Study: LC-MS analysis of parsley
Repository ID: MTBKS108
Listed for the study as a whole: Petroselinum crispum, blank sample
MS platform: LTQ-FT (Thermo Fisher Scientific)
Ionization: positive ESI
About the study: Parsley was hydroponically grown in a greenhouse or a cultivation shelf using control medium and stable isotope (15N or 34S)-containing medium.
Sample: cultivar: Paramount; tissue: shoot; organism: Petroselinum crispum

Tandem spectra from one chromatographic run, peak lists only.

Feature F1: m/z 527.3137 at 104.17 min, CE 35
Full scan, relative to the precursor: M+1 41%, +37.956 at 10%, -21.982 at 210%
393.259 <100>

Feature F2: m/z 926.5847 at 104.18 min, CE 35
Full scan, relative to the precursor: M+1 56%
908.755 <80>; 882.647 <23>; 868.544 <90>; 864.782 <37>; 838.912 <90>; 811.060 <100>; 659.070 <17>; 602.572 <16>; 597.226 <17>; 480.434 <29>

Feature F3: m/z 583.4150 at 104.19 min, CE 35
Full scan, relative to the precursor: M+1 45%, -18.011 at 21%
565.478 <100>; 547.373 <11>; 509.248 <7>; 403.363 <11>; 375.343 <9>; 357.436 <5>; 275.287 <5>; 221.221 <9>

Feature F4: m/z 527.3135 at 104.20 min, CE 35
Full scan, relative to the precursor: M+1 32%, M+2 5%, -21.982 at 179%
393.239 <100>

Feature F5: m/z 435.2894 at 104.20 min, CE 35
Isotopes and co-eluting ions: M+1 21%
418.368 <15>; 417.290 <100>; 379.266 <24>; 377.436 <16>; 361.178 <21>; 351.288 <17>; 310.973 <12>; 296.368 <15>; 251.116 <26>; 149.075 <19>

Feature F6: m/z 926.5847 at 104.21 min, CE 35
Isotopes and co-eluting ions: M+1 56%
908.942 <34>; 869.667 <67>; 867.498 <100>; 843.579 <73>; 839.424 <90>; 827.965 <42>; 825.854 <49>; 771.942 <37>; 586.716 <39>; 513.491 <35>

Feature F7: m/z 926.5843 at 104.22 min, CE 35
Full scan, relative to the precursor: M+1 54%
909.634 <100>; 869.784 <59>; 867.406 <23>; 865.703 <17>; 838.777 <18>; 713.216 <22>; 603.467 <19>; 585.619 <51>; 568.402 <32>; 517.566 <36>

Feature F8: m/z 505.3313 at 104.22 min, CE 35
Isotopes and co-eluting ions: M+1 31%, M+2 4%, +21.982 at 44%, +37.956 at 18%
488.419 <100>; 487.670 <12>; 461.280 <10>; 448.335 <35>; 391.867 <11>; 308.333 <11>; 271.282 <20>; 270.191 <56>; 269.259 <24>; 256.293 <13>

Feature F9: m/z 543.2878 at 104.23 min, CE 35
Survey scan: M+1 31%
525.219 <6>; 409.139 <100>

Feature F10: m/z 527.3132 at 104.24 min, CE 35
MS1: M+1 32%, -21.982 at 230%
394.242 <100>; 393.306 <57>

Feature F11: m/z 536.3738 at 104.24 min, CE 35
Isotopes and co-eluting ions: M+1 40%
519.202 <32>; 518.327 <100>; 517.485 <66>; 504.598 <15>; 491.352 <15>; 478.459 <34>; 476.412 <65>; 474.541 <21>; 458.357 <18>; 449.345 <28>

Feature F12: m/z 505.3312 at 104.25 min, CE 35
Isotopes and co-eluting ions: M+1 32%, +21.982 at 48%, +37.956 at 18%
488.279 <100>; 470.374 <22>; 448.400 <12>; 406.279 <10>; 390.453 <10>; 372.104 <14>; 270.234 <43>; 269.193 <27>; 254.282 <9>; 148.935 <12>

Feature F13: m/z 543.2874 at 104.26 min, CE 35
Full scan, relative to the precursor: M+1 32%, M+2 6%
409.084 <100>

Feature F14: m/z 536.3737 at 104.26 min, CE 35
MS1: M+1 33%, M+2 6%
519.487 <27>; 518.468 <40>; 479.252 <23>; 478.347 <100>; 476.308 <62>; 474.353 <17>; 448.169 <42>; 404.393 <23>; 378.724 <16>; 296.250 <22>

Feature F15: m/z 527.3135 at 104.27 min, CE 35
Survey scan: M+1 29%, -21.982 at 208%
394.251 <69>; 393.317 <100>

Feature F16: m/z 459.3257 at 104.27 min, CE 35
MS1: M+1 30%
441.458 <72>; 403.369 <40>; 371.260 <28>; 365.117 <21>; 335.308 <100>; 321.325 <33>; 269.102 <27>; 255.235 <21>; 253.246 <23>; 229.174 <19>

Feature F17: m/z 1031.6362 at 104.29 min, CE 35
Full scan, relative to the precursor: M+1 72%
1014.120 <41>; 986.319 <40>; 972.725 <31>; 969.700 <58>; 943.550 <100>; 831.692 <43>; 817.573 <44>; 749.376 <31>; 743.403 <31>; 599.454 <27>

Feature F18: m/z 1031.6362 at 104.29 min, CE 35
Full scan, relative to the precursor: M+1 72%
987.584 <30>; 971.463 <47>; 958.232 <49>; 904.476 <70>; 883.659 <100>; 860.581 <76>; 809.841 <33>; 613.809 <31>; 453.674 <40>; 347.138 <54>

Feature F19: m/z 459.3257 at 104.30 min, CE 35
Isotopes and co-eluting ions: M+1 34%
441.266 <69>; 431.230 <42>; 417.344 <38>; 403.465 <100>; 385.217 <41>; 363.002 <40>; 361.358 <33>; 347.168 <33>; 335.254 <60>; 333.264 <32>

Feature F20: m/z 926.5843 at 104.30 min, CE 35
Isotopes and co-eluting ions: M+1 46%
910.079 <61>; 870.895 <65>; 870.005 <82>; 867.783 <43>; 793.602 <64>; 764.705 <67>; 677.270 <41>; 641.617 <100>; 533.628 <55>; 520.535 <38>

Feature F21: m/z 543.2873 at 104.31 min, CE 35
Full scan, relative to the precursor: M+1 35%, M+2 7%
410.124 <16>; 409.126 <100>

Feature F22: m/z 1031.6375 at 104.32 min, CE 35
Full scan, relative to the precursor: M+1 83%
1015.567 <45>; 955.635 <100>; 884.355 <61>; 860.015 <45>; 827.883 <34>; 789.455 <48>; 783.883 <39>; 654.988 <54>; 617.640 <33>; 519.349 <63>

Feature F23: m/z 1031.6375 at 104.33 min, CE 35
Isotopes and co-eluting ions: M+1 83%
988.939 <69>; 974.798 <74>; 972.471 <68>; 945.738 <57>; 910.900 <54>; 903.978 <59>; 884.107 <100>; 784.227 <57>; 707.463 <96>; 497.923 <63>

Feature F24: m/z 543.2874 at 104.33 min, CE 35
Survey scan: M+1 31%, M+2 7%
410.087 <22>; 409.138 <100>

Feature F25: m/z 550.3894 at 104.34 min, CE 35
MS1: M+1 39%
532.384 <100>; 492.377 <62>; 491.385 <45>; 490.489 <50>; 489.429 <18>; 488.480 <27>; 434.654 <19>; 416.449 <18>; 296.351 <23>; 250.076 <18>

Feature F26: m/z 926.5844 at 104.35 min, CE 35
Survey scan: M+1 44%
910.553 <100>; 871.006 <58>; 870.301 <53>; 854.406 <29>; 825.763 <34>; 711.456 <28>; 694.632 <26>; 587.419 <30>; 569.057 <25>; 427.274 <50>

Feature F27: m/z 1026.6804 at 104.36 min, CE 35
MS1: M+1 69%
1008.715 <100>; 969.341 <18>; 966.681 <36>; 953.130 <33>; 746.890 <21>; 658.293 <30>; 574.249 <24>

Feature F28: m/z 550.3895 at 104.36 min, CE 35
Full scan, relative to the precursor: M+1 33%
532.425 <42>; 531.566 <83>; 515.446 <37>; 505.364 <50>; 504.668 <54>; 492.381 <100>; 491.417 <57>; 298.370 <91>; 297.269 <58>; 296.287 <59>

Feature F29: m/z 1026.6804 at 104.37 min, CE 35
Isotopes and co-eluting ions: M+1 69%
969.624 <39>; 968.268 <100>; 890.729 <32>; 769.564 <26>; 745.425 <26>; 697.265 <58>; 573.360 <38>; 559.492 <54>; 551.333 <37>; 501.282 <24>

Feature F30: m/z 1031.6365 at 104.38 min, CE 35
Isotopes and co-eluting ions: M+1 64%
1015.018 <100>; 975.822 <31>; 973.592 <53>; 937.702 <34>; 931.621 <32>; 927.633 <42>; 741.773 <32>; 715.622 <66>; 685.431 <32>; 439.345 <34>
